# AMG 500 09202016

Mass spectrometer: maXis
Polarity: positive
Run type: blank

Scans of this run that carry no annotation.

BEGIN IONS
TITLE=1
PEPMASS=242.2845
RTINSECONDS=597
242.2859 999
93.0673 122
153.1266 116
END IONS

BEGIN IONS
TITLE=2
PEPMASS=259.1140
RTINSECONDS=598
259.1161 999
257.2983 57
END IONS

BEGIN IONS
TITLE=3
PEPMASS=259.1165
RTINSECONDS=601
259.1155 999
232.1434 110
159.0732 99
231.2521 92
194.0797 64
220.1815 44
234.1734 42
END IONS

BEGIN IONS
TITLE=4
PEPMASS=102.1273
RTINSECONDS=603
102.1274 999
101.0617 131
102.0910 127
102.2758 42
END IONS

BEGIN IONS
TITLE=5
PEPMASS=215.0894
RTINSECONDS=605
215.0892 999
119.0754 70
149.1147 35
END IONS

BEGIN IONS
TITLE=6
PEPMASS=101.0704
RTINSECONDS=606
101.0709 999
101.1196 61
100.1115 46
101.1619 21
END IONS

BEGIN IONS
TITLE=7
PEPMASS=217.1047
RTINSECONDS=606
217.1034 999
189.1362 130
136.0860 104
158.1214 95
140.9543 82
174.1059 76
159.0856 70
END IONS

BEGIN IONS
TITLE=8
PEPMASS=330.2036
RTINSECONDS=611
207.1254 999
165.1118 605
124.0850 548
148.0885 332
208.1284 295
308.9025 204
230.1477 192
125.0888 106
217.1139 83
289.1846 83
END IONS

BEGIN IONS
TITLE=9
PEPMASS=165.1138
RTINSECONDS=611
165.1154 999
124.0855 532
148.0895 223
83.0589 210
84.9591 197
150.1008 171
119.9745 159
115.9654 154
142.9677 133
162.0063 120
END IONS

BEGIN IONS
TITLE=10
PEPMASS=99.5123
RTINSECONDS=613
97.0093 999
98.0071 440
87.0019 400
83.9953 203
88.0868 188
74.9374 173
85.9408 168
75.9473 148
88.0005 139
88.0562 69
END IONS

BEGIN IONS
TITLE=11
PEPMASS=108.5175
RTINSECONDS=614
106.0151 999
97.0092 965
98.0124 525
107.0171 278
88.0058 171
91.9718 150
90.9373 107
100.0203 49
104.0166 49
END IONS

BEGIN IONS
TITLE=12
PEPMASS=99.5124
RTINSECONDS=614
97.0091 999
98.0081 199
88.0035 152
89.0026 59
87.0035 46
END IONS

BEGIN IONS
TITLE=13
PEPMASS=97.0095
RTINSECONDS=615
97.0089 999
79.0013 172
94.0099 37
END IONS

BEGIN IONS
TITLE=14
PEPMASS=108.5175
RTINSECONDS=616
98.0122 999
97.0094 824
106.0166 777
87.0040 460
95.0101 446
107.0106 339
96.0113 301
105.0153 180
97.9489 170
88.0033 161
END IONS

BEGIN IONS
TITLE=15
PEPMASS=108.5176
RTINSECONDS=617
106.0149 999
96.0091 911
98.0135 543
87.0053 434
97.0100 422
95.0105 333
86.0053 260
107.0150 141
88.0033 134
94.0132 76
END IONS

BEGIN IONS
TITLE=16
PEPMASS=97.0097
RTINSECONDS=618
87.0046 999
88.0043 840
86.0066 676
97.0102 599
95.0134 500
85.0055 441
94.0164 253
93.9556 182
90.9481 135
END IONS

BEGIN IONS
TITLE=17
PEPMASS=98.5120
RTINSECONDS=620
96.0091 999
87.0040 930
97.0092 481
95.0105 65
88.0035 56
90.9480 54
86.0060 44
END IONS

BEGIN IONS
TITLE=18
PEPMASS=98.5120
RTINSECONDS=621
96.0091 999
87.0042 910
97.0093 347
95.0119 55
79.0168 47
88.0234 43
90.9475 30
END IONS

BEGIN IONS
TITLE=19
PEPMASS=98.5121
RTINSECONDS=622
96.0094 999
87.0041 790
97.0096 208
95.0113 111
88.0233 77
90.9498 56
77.9995 52
86.0081 30
88.0046 30
END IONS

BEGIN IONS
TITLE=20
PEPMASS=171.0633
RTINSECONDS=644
171.0624 999
148.9763 939
146.9586 287
130.9656 229
131.9730 197
125.9600 194
113.9619 162
148.0209 145
159.9729 132
149.9379 120
END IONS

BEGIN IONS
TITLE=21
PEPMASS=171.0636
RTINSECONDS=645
148.9750 999
171.0642 490
130.9651 213
167.9669 213
113.9636 195
125.9638 175
107.9494 158
146.9804 154
89.9391 120
131.9749 114
END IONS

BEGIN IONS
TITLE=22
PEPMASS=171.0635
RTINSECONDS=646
148.9773 999
171.0618 519
125.9593 230
117.9814 153
130.0080 147
141.9526 147
130.9650 139
137.8560 137
147.9687 134
145.9653 121
END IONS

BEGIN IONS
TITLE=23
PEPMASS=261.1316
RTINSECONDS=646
261.1295 999
259.1147 250
193.9328 123
229.9552 118
238.9002 112
250.9094 100
203.1346 97
211.9149 97
129.0560 95
208.8868 87
END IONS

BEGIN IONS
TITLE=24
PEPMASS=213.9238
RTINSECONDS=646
169.9357 999
213.9236 874
201.9246 569
102.9714 451
204.9476 416
204.2362 389
195.9638 347
149.9433 312
185.9584 305
159.9458 278
END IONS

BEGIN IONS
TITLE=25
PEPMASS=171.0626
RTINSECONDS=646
171.0640 999
148.9763 942
113.9675 198
130.9644 150
125.9650 130
107.9500 111
153.9733 98
115.9851 96
146.9815 96
149.9609 93
END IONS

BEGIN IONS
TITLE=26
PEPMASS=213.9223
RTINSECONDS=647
213.9211 999
203.9382 319
204.9443 208
199.9478 166
178.9214 163
180.9648 139
190.9850 139
107.9510 132
102.9688 125
183.9083 125
END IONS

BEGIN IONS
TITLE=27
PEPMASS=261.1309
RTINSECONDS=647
261.1295 999
156.8144 127
255.9172 127
237.9110 93
244.8992 82
259.0827 80
209.8878 77
193.1045 75
132.9534 71
259.1144 69
END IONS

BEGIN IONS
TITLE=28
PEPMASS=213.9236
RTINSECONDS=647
213.9214 999
162.0063 666
143.9956 455
168.9292 426
169.9322 329
204.9435 249
199.9407 245
149.9399 232
166.9491 219
84.9581 211
END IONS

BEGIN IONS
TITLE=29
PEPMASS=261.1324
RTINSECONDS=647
261.1303 999
236.8870 171
105.0345 115
225.0480 109
237.9566 109
144.8933 102
179.9161 102
96.9358 93
219.9472 93
226.8984 87
END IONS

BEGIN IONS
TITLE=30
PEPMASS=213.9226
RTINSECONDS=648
213.9220 999
84.9594 982
204.9460 762
143.9979 536
169.9280 514
162.0045 316
149.9358 237
151.0798 237
170.9118 237
120.9779 220
END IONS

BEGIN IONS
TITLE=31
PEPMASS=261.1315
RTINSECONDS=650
261.1332 999
243.1667 121
123.0776 119
257.9124 85
192.0074 83
210.8906 83
155.9880 78
255.9566 78
192.8809 74
222.0181 62
END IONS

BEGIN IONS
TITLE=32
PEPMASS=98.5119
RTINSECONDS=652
96.0091 999
87.0041 614
90.9470 90
95.0158 87
97.0100 58
86.0065 43
77.9990 30
END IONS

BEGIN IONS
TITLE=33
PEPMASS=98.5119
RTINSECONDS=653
96.0090 999
87.0037 764
90.9481 89
86.0057 41
93.0112 40
95.0101 31
END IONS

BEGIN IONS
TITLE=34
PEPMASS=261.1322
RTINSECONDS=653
261.1309 999
237.9108 137
155.9757 103
147.0629 101
193.7664 101
184.9587 80
185.8590 78
227.1931 76
201.9216 67
163.9064 65
END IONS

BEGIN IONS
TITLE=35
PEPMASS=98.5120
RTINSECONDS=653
96.0090 999
87.0038 983
86.0061 79
95.0107 60
90.9467 50
87.1163 38
79.0169 31
END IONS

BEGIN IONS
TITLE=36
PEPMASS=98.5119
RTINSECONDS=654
87.0042 999
96.0094 964
86.0058 161
90.9472 113
95.0123 100
77.0056 79
74.9482 51
77.9997 50
96.0706 50
96.0373 43
END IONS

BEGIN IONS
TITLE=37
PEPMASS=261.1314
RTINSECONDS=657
261.1321 999
231.9208 112
153.9639 102
255.9196 102
175.1120 67
257.9845 67
254.8931 61
140.9714 49
227.9505 49
257.9177 39
END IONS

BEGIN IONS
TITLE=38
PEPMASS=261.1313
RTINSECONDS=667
261.1306 999
259.1153 256
237.9452 120
205.0382 111
143.0638 109
161.9108 95
203.0668 95
114.9852 92
103.0736 83
221.9994 81
END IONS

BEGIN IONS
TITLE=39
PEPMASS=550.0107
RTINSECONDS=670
133.9713 999
526.9928 648
151.9791 355
115.9607 332
527.4996 265
537.0066 211
247.9323 186
480.9963 142
131.9754 134
527.9859 124
END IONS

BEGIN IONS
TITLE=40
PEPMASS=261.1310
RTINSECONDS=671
261.1322 999
237.9461 130
87.0405 106
102.9709 101
149.0273 98
234.9613 93
151.1155 90
132.9802 88
230.9087 77
232.9830 77
END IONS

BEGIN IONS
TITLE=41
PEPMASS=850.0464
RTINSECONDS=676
807.9961 999
809.0084 159
850.0562 138
245.9371 102
241.9543 60
563.9675 60
234.9619 58
233.9763 54
675.9947 53
431.9459 52
END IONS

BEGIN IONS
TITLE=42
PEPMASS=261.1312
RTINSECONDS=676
261.1327 999
219.9755 64
84.9570 62
146.0167 61
249.9092 61
237.9078 59
259.1182 59
248.9875 52
258.8662 46
237.9543 39
END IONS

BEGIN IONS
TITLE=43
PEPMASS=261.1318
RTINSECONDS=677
261.1310 999
248.0701 84
249.9125 51
99.0429 47
184.9925 42
259.1111 42
113.9622 35
213.1110 26
258.7623 26
END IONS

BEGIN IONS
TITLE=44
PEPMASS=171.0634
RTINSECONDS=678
171.0622 999
148.9749 105
125.9620 75
89.9387 60
130.0078 49
146.9784 41
130.9634 26
END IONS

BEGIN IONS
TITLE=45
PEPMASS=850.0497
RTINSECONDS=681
808.0020 999
809.0053 272
245.9357 153
675.9802 118
319.9331 90
246.9218 88
175.9893 85
340.9473 64
477.6897 56
497.5327 56
END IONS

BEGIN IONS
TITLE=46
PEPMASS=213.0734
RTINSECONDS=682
213.0722 999
131.9282 271
195.1214 263
149.9391 212
172.9566 201
133.0871 189
160.9096 165
121.1010 153
167.9556 130
188.9282 130
END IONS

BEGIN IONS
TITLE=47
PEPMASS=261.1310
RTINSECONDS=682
261.1303 999
259.1165 169
162.0021 65
233.0469 48
146.0604 47
212.9249 45
199.1662 32
236.9285 32
164.1942 30
171.1038 29
END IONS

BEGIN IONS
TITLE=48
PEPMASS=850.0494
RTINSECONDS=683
807.9949 999
850.0462 191
809.0073 165
246.9219 87
675.9872 87
693.9828 67
248.9129 60
471.9561 59
431.9574 55
212.9129 53
END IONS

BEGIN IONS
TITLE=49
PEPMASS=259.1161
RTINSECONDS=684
259.1164 999
165.0891 42
241.2738 41
209.8894 36
236.8872 33
182.8813 30
253.8813 29
231.9023 25
248.9042 23
237.9613 18
END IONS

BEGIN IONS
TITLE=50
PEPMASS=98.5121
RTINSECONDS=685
96.0090 999
87.0054 613
90.9461 184
96.1003 160
95.0144 137
END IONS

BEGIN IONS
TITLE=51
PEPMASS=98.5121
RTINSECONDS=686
87.0042 999
96.0098 997
95.1310 83
88.0076 81
82.9964 75
77.9993 62
END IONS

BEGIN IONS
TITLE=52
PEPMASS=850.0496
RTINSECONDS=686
807.9979 999
245.9369 147
256.9667 107
850.0521 105
248.9100 93
808.9868 89
808.0618 78
227.9337 75
675.9755 64
175.9875 54
END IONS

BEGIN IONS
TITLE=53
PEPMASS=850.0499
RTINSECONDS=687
808.0010 999
809.0069 380
810.0146 115
850.0444 103
245.9350 84
543.9634 63
675.9808 57
243.9407 54
377.0407 54
401.9612 44
END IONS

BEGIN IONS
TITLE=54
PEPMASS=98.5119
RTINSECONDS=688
96.0090 999
87.0041 908
86.0053 215
79.0156 105
90.9482 66
95.0122 47
END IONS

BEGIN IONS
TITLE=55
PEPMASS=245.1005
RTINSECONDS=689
245.1003 999
226.1762 109
227.1755 97
107.0816 85
183.1704 76
177.9896 55
189.1604 36
END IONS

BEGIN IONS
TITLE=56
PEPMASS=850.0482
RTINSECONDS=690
808.0038 999
808.9991 184
850.0462 151
543.9595 91
675.9791 83
635.9703 74
246.9207 72
810.0020 72
655.9827 67
245.9328 62
END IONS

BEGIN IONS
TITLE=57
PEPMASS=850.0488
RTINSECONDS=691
807.9966 999
808.9997 189
675.9804 176
245.9389 60
563.9689 58
175.9903 57
212.9181 50
431.9471 46
254.9675 45
297.9513 43
END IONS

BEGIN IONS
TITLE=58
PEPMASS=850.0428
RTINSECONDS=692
808.0008 999
808.9979 181
675.9818 180
850.0441 162
655.9824 95
180.9737 94
246.9191 91
175.9906 74
451.9458 67
182.9732 65
END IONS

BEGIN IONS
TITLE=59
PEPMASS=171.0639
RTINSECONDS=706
171.0655 999
111.0943 84
129.9300 84
END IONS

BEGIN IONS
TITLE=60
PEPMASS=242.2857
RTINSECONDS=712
242.2858 999
85.1010 95
127.1451 47
186.2173 39
223.1731 36
97.0743 35
179.1703 35
140.0669 16
END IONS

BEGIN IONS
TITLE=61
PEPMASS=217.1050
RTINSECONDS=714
217.1025 999
93.0691 83
201.1093 60
158.0969 50
END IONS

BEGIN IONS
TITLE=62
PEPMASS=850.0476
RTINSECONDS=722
808.0020 999
809.0040 223
850.0455 145
245.9377 96
675.9796 93
246.9216 58
583.9783 43
247.9348 42
543.9622 39
693.9773 37
END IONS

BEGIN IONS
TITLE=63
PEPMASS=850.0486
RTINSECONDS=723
807.9985 999
675.9805 145
809.0027 130
850.0507 125
810.0087 69
245.9334 66
299.9309 49
248.9124 48
319.9327 46
483.3671 42
END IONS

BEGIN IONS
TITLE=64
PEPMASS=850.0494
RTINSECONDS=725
808.0016 999
809.0092 206
675.9778 163
245.9360 137
850.0466 101
248.9193 67
185.9495 50
563.9684 46
87.0433 43
543.9648 43
END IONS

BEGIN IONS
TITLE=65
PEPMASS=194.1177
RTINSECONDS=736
194.1205 999
135.0429 426
89.0577 167
136.0456 126
167.0764 113
176.0645 88
107.0487 81
88.0471 65
154.9657 56
END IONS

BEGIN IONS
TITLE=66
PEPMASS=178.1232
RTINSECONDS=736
178.1248 999
91.0527 199
119.0512 187
121.0651 178
149.1163 62
END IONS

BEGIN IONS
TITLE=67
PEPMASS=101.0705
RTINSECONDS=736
101.0700 999
90.9453 195
END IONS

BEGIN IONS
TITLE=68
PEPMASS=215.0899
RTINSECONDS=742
215.0902 999
167.9514 31
203.9379 17
END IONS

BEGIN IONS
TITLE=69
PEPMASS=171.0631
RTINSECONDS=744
171.0621 999
113.1107 127
169.0509 120
148.9823 113
90.9041 107
128.9868 97
167.9465 77
125.9572 43
END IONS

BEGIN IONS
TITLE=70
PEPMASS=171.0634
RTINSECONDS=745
171.0621 999
128.9513 115
114.0894 106
111.9460 100
END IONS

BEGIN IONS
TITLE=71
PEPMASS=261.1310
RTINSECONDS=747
261.1319 999
259.1165 72
182.9378 40
236.8753 33
231.8996 30
188.1433 25
250.9104 23
226.8930 19
END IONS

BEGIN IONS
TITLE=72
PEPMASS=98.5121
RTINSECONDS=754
87.0044 999
96.0091 895
94.9667 127
90.9441 94
END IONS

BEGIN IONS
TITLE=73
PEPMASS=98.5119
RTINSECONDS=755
87.0052 999
96.0094 808
77.9960 73
END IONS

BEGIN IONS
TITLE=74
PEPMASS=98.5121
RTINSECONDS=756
96.0087 999
87.0038 938
87.0398 96
86.0050 48
END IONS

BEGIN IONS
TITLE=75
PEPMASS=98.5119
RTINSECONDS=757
96.0088 999
87.0036 617
86.0061 220
97.0112 86
96.0893 60
END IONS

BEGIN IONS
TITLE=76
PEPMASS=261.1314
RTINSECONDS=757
261.1311 999
259.1167 146
182.8927 50
254.9623 46
158.9751 45
236.8839 45
231.9022 41
242.8920 41
190.8771 37
218.8665 36
END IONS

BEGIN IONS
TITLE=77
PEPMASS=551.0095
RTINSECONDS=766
133.9729 999
115.9628 939
537.0022 682
527.9968 626
95.0102 591
247.9319 520
528.9905 483
538.0093 431
471.9871 420
480.9984 406
END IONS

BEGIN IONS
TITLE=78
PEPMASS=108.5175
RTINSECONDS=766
96.0089 999
95.0138 739
87.0046 673
97.0100 443
106.0164 382
86.0069 301
93.9533 255
98.0149 240
107.0127 240
88.0097 224
END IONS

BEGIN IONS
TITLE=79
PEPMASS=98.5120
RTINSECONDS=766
96.0099 999
87.0041 569
97.0092 542
88.0053 183
89.0025 97
90.0523 76
95.0070 52
END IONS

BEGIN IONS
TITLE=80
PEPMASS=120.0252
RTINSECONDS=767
97.0097 999
78.9306 984
107.0144 707
113.9577 645
114.0181 584
103.0107 553
109.0048 507
110.9735 461
115.9613 461
95.9434 399
END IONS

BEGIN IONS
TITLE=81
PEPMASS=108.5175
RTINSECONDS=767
96.0100 999
97.0104 687
87.0046 502
86.0079 266
98.0063 129
78.9953 124
106.0138 113
88.0045 107
77.9966 89
105.0129 89
END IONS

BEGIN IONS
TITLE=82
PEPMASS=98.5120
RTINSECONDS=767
96.0102 999
87.0031 623
97.0093 338
86.0046 171
82.9943 96
92.0007 79
78.0032 75
95.0080 67
88.0044 65
89.9981 65
END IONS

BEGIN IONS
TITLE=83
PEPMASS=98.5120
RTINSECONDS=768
87.0043 999
96.0090 942
97.0091 679
88.0053 196
77.9998 67
90.9474 55
86.0077 45
END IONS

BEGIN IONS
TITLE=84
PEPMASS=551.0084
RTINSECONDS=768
115.9640 999
536.9982 775
527.9988 720
133.9718 710
95.0093 404
537.9922 326
247.9330 318
528.4957 301
537.5082 297
117.9581 270
END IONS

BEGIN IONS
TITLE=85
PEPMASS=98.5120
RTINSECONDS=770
87.0044 999
97.0099 749
96.0088 735
88.0050 218
86.0045 64
92.9460 48
88.0226 40
78.9986 34
87.0692 30
END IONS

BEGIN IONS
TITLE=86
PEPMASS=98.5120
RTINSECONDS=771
96.0089 999
97.0093 581
87.0047 537
88.0028 123
90.9486 101
77.9975 39
95.0109 38
87.9788 32
END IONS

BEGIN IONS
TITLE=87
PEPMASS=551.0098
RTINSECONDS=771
536.9977 999
115.9626 769
133.9725 736
527.9927 524
247.9336 439
537.9922 267
95.0084 261
321.9313 247
526.9943 241
117.9617 217
END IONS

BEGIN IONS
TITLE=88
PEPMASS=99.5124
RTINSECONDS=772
97.0101 999
96.0090 501
87.0037 376
88.0040 135
98.0073 120
88.0240 42
90.9465 42
END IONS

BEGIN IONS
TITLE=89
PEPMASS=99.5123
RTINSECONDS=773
97.0093 999
96.0088 533
87.0031 346
88.0042 222
98.0067 99
88.0219 64
90.9479 53
79.9997 31
END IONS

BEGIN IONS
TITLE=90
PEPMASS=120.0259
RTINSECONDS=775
97.0114 999
106.0151 766
78.0128 508
85.0033 425
108.0400 333
118.0169 308
102.0359 283
101.9472 275
98.0061 267
96.0109 250
END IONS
